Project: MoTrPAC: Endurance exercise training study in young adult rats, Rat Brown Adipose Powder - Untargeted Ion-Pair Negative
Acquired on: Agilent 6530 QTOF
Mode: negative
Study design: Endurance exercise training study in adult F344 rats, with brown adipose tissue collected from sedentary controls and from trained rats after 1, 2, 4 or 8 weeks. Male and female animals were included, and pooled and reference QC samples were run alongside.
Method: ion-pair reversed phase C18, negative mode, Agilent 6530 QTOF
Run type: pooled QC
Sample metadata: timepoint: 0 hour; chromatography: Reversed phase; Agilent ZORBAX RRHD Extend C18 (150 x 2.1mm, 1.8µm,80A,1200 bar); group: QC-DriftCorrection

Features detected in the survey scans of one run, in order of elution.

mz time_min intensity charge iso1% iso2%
681.145 2.45 2.9e3 - - -
460.127 2.45 2.9e3 - - -
847.283 2.45 2.7e3 - - -
619.112 2.45 2.7e3 - - -
652.147 2.45 2.5e3 - - -
625.131 2.45 2.4e3 - - -
539.127 2.45 2.3e3 - - -
117.929 2.46 1.2e4 - - -
99.926 2.46 1.1e4 - - -
388.052 2.46 7.6e3 - - -
623.133 2.46 4.8e3 - - -
115.921 2.46 4.6e3 - - -
478.142 2.46 4.2e3 - - -
699.115 2.46 3.4e3 - - -
599.143 2.46 3.3e3 - - -
472.126 2.46 3.2e3 - - -
705.134 2.46 2.7e3 - - -
643.173 2.46 2.7e3 - - -
687.161 2.46 2.4e3 - - -
554.056 2.46 2.3e3 - - -
536.055 2.46 2.2e3 - - -
385.048 2.46 2.2e3 - - -
452.083 2.48 1.1e4 - - -
470.056 2.48 7.8e3 1 23 35
118.928 2.48 4.2e3 - - -
446.066 2.48 3.9e3 - - -
464.037 2.48 3.9e3 - - -
554.128 2.48 3.3e3 - - -
111.020 2.48 3.3e3 - - -
345.991 2.48 2.6e3 - - -
781.119 2.48 2.3e3 - - -
572.098 2.48 2.3e3 - - -
576.102 2.48 2.2e3 - - -
534.085 2.50 5.5e3 - - -
487.132 2.50 5.2e3 1 33 -
100.933 2.50 5.1e3 - - -
552.059 2.50 4.8e3 - - -
628.044 2.50 4.4e3 - - -
528.069 2.50 3.6e3 - - -
458.103 2.50 3.4e3 - - -
143.991 2.50 2.7e3 - - -
382.982 2.50 2.7e3 - - -
407.068 2.50 2.7e3 - - -
416.018 2.50 2.6e3 - - -
634.061 2.50 2.6e3 - - -
427.996 2.50 2.5e3 - - -
467.950 2.50 2.4e3 - - -
728.024 2.50 2.3e3 - - -
570.048 2.50 2.2e3 - - -
325.065 2.51 9.8e3 - - -
505.034 2.51 2.9e3 - - -
483.054 2.51 2.8e3 - - -
710.045 2.51 2.8e3 - - -
516.990 2.51 2.7e3 - - -
523.011 2.51 2.5e3 - - -
630.044 2.51 2.3e3 - - -
670.034 2.51 2.2e3 - - -
401.051 2.53 4.9e3 - - -
443.000 2.53 2.4e3 - - -
441.006 2.55 5.3e3 - - -
423.033 2.55 3.6e3 - - -
347.047 2.55 2.2e3 - - -
720.976 2.56 2.4e3 - - -
374.993 2.58 8.7e3 1 19 -
236.972 2.58 7.0e3 - - -
400.979 2.58 4.3e3 - - -
492.950 2.58 2.8e3 - - -
598.960 2.58 2.6e3 - - -
614.925 2.58 2.5e3 - - -
316.979 2.60 6.9e3 - - -
638.973 2.60 6.3e3 1 28 41
538.997 2.60 5.5e3 - - -
217.854 2.60 3.3e3 - - -
378.904 2.60 3.1e3 - - -
396.876 2.60 2.9e3 - - -
610.907 2.60 2.4e3 - - -
510.935 2.61 4.0e3 - - -
656.951 2.61 3.8e3 - - -
387.026 2.61 2.9e3 - - -
529.922 2.61 2.8e3 - - -
714.957 2.61 2.8e3 - - -
732.932 2.61 2.6e3 - - -
632.889 2.61 2.3e3 - - -
634.887 2.61 2.2e3 - - -
398.982 2.63 8.8e3 1 20 -
474.968 2.63 7.7e3 - - -
621.000 2.63 3.6e3 - - -
291.989 2.63 3.4e3 - - -
554.871 2.63 2.8e3 - - -
314.872 2.63 2.5e3 - - -
616.926 2.63 2.4e3 1 52 -
627.016 2.63 2.4e3 - - -
614.985 2.63 2.3e3 - - -
556.971 2.65 9.9e3 1 21 46
463.012 2.65 9.8e3 - - -
456.995 2.65 6.7e3 - - -
574.948 2.65 4.5e3 1 29 -
545.014 2.65 3.9e3 - - -
416.979 2.65 3.8e3 - - -
476.964 2.65 3.8e3 - - -
